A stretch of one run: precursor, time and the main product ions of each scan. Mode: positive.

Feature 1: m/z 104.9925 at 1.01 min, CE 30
strong (>30%): 59.9268 85.8992

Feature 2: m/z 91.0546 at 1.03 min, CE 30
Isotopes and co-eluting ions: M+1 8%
strong (>30%): 91.0547
medium (5-30%): 65.0392

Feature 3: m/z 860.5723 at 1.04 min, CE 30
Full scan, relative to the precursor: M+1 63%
strong (>30%): 91.0547 198.1276
medium (5-30%): 181.1009
weak (<5%): 106.0654

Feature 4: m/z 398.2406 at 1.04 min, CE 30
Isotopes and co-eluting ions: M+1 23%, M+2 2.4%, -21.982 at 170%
strong (>30%): 398.2408

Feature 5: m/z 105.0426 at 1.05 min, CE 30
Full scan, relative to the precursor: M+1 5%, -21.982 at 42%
strong (>30%): 50.0803 79.0547 84.0458

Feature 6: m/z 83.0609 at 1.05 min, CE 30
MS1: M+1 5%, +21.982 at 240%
strong (>30%): 83.0609
weak (<5%): 55.0548 56.0501

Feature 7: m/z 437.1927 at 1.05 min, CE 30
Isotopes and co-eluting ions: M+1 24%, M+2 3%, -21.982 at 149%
strong (>30%): 437.1928
weak (<5%): 303.1196

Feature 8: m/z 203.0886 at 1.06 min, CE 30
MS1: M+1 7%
strong (>30%): 203.0888
medium (5-30%): 86.0969
weak (<5%): 115.9542

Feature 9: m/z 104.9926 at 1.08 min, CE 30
strong (>30%): 70.0390 79.0549 103.0545

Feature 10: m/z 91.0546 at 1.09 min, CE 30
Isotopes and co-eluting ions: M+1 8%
strong (>30%): 91.0547
medium (5-30%): 65.0392

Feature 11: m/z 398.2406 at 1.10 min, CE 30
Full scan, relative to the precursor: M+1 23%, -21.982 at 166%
strong (>30%): 398.2410

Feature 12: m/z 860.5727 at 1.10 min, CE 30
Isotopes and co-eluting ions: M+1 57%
strong (>30%): 91.0546 198.1275
medium (5-30%): 181.1009
weak (<5%): 106.0653 207.9978

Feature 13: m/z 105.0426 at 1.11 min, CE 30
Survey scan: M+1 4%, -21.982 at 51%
strong (>30%): 55.1925 57.4648 59.7262 63.3549 70.4626 70.5382 73.1532 83.7147

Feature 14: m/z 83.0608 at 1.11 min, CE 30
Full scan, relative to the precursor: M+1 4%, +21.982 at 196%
strong (>30%): 83.0608
weak (<5%): 55.0549 56.0501

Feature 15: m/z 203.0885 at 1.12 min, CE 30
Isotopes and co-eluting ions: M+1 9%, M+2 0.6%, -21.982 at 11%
strong (>30%): 203.0888
weak (<5%): 86.0969

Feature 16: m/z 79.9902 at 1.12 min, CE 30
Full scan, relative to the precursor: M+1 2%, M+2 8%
strong (>30%): 53.0393 63.9983 64.9977

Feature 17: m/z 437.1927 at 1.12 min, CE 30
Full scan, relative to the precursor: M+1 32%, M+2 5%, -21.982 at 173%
strong (>30%): 437.1928
weak (<5%): 303.1196

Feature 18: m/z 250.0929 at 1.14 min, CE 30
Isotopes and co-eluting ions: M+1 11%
strong (>30%): 136.0618
medium (5-30%): 250.0932

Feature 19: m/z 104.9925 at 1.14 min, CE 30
strong (>30%): 65.0499 79.0547

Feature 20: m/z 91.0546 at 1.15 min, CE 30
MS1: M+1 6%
strong (>30%): 91.0547
medium (5-30%): 65.0392

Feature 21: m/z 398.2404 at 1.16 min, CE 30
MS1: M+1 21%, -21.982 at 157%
strong (>30%): 398.2409

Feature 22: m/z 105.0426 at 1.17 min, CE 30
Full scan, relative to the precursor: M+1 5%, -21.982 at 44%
strong (>30%): 52.1373 54.9734 59.6426 63.5886 68.5844 68.7370 75.5921 77.4088

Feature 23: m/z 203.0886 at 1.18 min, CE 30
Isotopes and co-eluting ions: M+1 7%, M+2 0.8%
strong (>30%): 203.0888
weak (<5%): 72.0814 86.0969

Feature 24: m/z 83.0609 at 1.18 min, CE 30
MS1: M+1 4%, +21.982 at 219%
strong (>30%): 83.0609
weak (<5%): 55.0548 56.0502

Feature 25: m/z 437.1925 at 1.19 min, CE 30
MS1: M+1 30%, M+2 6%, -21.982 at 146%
strong (>30%): 437.1927
weak (<5%): 303.1195

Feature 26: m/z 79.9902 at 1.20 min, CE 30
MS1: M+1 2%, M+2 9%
strong (>30%): 53.0392

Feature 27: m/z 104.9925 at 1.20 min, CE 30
strong (>30%): 60.9604 79.0547 82.9535

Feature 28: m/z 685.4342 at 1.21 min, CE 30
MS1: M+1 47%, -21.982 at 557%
strong (>30%): 685.4349
weak (<5%): 670.4111

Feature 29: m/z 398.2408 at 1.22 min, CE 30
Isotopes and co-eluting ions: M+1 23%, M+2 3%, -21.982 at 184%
strong (>30%): 398.2410

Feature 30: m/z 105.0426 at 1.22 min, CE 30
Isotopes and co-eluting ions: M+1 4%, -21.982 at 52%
strong (>30%): 56.2590 62.9334 72.7965 86.7281 92.5957

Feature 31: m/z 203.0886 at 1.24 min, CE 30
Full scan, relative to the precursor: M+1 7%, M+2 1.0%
strong (>30%): 203.0889
weak (<5%): 72.0814

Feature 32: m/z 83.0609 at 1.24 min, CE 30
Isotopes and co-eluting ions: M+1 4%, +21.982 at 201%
strong (>30%): 83.0609
weak (<5%): 55.0549 56.0501

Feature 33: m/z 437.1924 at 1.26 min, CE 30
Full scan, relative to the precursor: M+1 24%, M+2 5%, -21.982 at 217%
strong (>30%): 437.1930
weak (<5%): 303.1199

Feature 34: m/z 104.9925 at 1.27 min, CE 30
strong (>30%): 54.9658 79.0547 93.0938

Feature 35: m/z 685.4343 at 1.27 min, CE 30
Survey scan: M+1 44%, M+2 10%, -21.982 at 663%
strong (>30%): 685.4346
weak (<5%): 670.4100

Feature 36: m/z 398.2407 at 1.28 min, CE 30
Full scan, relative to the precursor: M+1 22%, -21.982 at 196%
strong (>30%): 398.2411
weak (<5%): 318.2992

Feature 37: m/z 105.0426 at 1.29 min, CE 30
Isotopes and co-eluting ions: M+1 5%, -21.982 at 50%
strong (>30%): 79.0548 95.9716

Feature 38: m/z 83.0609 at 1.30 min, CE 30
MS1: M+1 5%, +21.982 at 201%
strong (>30%): 83.0609
weak (<5%): 55.0549 56.0502

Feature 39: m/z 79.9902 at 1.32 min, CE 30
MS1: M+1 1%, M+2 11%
strong (>30%): 53.0393

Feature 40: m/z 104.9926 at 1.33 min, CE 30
strong (>30%): 53.9725 79.0549 103.0549

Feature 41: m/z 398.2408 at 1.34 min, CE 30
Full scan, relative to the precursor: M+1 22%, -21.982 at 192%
strong (>30%): 398.2409
weak (<5%): 318.2994

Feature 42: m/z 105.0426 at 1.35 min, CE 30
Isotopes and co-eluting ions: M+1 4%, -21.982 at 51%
strong (>30%): 79.0546 86.1037 98.8667 101.9081

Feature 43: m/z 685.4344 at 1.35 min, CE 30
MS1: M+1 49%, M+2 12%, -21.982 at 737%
strong (>30%): 685.4347
weak (<5%): 670.4085

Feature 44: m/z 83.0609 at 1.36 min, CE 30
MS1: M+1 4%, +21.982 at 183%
strong (>30%): 83.0609
weak (<5%): 55.0549 56.0501

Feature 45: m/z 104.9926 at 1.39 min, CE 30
strong (>30%): 79.0548 84.8923

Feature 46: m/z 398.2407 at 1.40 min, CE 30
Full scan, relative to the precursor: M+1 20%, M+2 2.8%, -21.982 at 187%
strong (>30%): 398.2410
weak (<5%): 398.4348

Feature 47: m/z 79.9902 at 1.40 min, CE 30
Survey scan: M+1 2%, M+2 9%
strong (>30%): 53.0392

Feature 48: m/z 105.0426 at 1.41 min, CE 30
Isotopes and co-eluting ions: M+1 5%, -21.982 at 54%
strong (>30%): 54.9792 81.9238 85.9004

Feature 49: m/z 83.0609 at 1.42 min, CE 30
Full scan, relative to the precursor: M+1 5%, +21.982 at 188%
strong (>30%): 83.0609
weak (<5%): 55.0548 56.0501

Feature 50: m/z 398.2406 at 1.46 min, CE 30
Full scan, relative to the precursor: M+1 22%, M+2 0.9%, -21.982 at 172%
strong (>30%): 398.2409
weak (<5%): 398.4342

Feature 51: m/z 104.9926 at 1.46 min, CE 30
strong (>30%): 77.9381 79.0548 85.8925 98.9587 103.0543

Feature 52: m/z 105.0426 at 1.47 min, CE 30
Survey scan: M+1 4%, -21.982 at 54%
strong (>30%): 83.9598 88.9027 96.8599

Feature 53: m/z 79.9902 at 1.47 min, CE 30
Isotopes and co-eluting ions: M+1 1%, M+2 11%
strong (>30%): 52.8988 53.0392

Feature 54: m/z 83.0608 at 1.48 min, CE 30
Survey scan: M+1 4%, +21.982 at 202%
strong (>30%): 83.0609
weak (<5%): 55.0549 56.0501

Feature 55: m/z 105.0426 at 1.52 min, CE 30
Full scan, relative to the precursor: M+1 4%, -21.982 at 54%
strong (>30%): 61.0847 73.0026 79.0546 84.0661 103.0547

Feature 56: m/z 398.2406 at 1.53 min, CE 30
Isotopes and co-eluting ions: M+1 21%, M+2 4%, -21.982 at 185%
strong (>30%): 398.2409
weak (<5%): 398.4340

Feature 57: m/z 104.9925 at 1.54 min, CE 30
strong (>30%): 57.0768 79.0546 99.9681 103.0544

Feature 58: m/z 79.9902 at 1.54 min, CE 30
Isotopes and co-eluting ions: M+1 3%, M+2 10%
strong (>30%): 53.0392

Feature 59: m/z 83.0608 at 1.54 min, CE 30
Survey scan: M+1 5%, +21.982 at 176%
strong (>30%): 83.0609
weak (<5%): 55.0549 56.0501

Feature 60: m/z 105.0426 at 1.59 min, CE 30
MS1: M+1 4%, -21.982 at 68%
strong (>30%): 103.0545

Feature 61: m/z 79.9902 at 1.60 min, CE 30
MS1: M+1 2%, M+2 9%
strong (>30%): 53.0393
medium (5-30%): 60.9590

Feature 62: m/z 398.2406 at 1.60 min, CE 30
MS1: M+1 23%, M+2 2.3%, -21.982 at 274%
strong (>30%): 398.2411
weak (<5%): 398.4348

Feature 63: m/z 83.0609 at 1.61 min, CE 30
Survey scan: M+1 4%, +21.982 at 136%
strong (>30%): 83.0609
weak (<5%): 55.0549 56.0501

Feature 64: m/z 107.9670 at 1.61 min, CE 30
strong (>30%): 81.0452
weak (<5%): 61.9722 65.0393 67.0546 80.0500 91.0546 92.9937 93.0577 95.9923 107.9672

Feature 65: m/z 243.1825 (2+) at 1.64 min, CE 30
strong (>30%): 102.0917 193.1383 345.2379
medium (5-30%): 57.0705 85.0653 123.1169 164.6094 173.1227 193.6401 202.1072 215.1514 243.1827 302.1957 324.2164

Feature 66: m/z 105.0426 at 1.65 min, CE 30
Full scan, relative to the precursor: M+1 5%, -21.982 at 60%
strong (>30%): 79.0547 81.8937 96.9560

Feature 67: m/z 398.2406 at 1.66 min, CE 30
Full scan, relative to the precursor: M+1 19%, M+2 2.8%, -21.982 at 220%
strong (>30%): 398.2409

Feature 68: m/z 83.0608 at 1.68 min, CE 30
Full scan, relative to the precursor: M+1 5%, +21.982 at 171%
strong (>30%): 83.0609
weak (<5%): 56.0501

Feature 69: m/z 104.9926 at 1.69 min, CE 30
strong (>30%): 53.9305 79.0547

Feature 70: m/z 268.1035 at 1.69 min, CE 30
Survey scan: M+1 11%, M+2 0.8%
strong (>30%): 136.0618
weak (<5%): 268.1037

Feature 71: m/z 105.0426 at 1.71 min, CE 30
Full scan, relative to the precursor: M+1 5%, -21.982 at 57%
strong (>30%): 55.5267 63.6549 86.2829 96.7481

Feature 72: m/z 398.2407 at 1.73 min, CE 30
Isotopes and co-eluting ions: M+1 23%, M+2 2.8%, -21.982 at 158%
strong (>30%): 398.2410

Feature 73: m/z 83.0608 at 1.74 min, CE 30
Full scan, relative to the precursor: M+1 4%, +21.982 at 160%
strong (>30%): 83.0609
weak (<5%): 56.0502

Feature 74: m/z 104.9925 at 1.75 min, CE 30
strong (>30%): 69.1035 85.8981

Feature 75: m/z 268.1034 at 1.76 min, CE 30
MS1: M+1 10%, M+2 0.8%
strong (>30%): 136.0618
weak (<5%): 268.1036

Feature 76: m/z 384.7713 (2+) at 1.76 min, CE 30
strong (>30%): 102.0917 585.3735
medium (5-30%): 62.0607 123.1168 128.1069 202.1070 234.1772 284.1851 384.7712 586.3770
weak (<5%): 81.0704 184.1693 302.1956 402.2115

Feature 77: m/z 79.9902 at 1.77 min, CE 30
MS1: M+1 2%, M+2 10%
strong (>30%): 53.0391
medium (5-30%): 75.9714

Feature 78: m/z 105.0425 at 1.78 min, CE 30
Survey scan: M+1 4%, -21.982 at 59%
strong (>30%): 52.3069 61.6353 67.9364 68.2686 70.5765

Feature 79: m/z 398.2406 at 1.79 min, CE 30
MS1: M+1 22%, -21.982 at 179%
strong (>30%): 398.2408
weak (<5%): 342.1670

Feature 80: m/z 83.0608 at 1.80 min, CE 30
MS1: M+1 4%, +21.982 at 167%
strong (>30%): 83.0609
weak (<5%): 56.0501

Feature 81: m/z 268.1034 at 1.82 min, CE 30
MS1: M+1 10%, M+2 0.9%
strong (>30%): 136.0617
weak (<5%): 268.1034

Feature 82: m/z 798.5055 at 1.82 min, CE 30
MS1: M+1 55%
strong (>30%): 136.0618
weak (<5%): 134.0812 495.2655

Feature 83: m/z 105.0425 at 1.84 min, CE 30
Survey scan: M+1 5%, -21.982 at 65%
strong (>30%): 82.9948 99.9115 100.9648

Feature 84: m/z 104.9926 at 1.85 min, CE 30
strong (>30%): 61.0847 68.9487 79.0546 103.0545

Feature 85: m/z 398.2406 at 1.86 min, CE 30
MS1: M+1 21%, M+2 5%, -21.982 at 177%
strong (>30%): 398.2409
weak (<5%): 342.1674

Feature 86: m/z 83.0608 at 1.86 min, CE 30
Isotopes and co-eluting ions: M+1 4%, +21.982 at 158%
strong (>30%): 83.0609
weak (<5%): 56.0501

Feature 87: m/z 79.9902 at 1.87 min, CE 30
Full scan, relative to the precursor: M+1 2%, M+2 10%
strong (>30%): 53.0392
medium (5-30%): 59.0739

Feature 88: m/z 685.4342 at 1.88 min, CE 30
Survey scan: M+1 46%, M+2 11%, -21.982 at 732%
strong (>30%): 685.4346
weak (<5%): 670.4093

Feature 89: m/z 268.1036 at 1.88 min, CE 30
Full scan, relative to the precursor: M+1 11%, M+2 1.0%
strong (>30%): 136.0618
weak (<5%): 268.1036

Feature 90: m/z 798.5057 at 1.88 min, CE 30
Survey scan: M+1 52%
strong (>30%): 136.0618
weak (<5%): 134.0811 495.2652

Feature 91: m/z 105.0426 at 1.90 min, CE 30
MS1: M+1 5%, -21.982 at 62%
strong (>30%): 58.6787 66.6816 68.9954 69.3407 70.4397 71.7095 76.2961 95.3180

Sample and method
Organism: Mus musculus
Instrument: Thermo Q Exactive HF-X Orbitrap
Study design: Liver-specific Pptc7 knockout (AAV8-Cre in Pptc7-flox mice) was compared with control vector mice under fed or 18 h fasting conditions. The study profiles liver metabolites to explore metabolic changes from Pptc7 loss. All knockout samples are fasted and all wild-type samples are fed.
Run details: genotype: hepatic Pptc7 knockout; treatment: fasting 18 h; material: Liver; extract: acetonitrile/methanol/water 4/4/2; method: HILIC positive mode
Data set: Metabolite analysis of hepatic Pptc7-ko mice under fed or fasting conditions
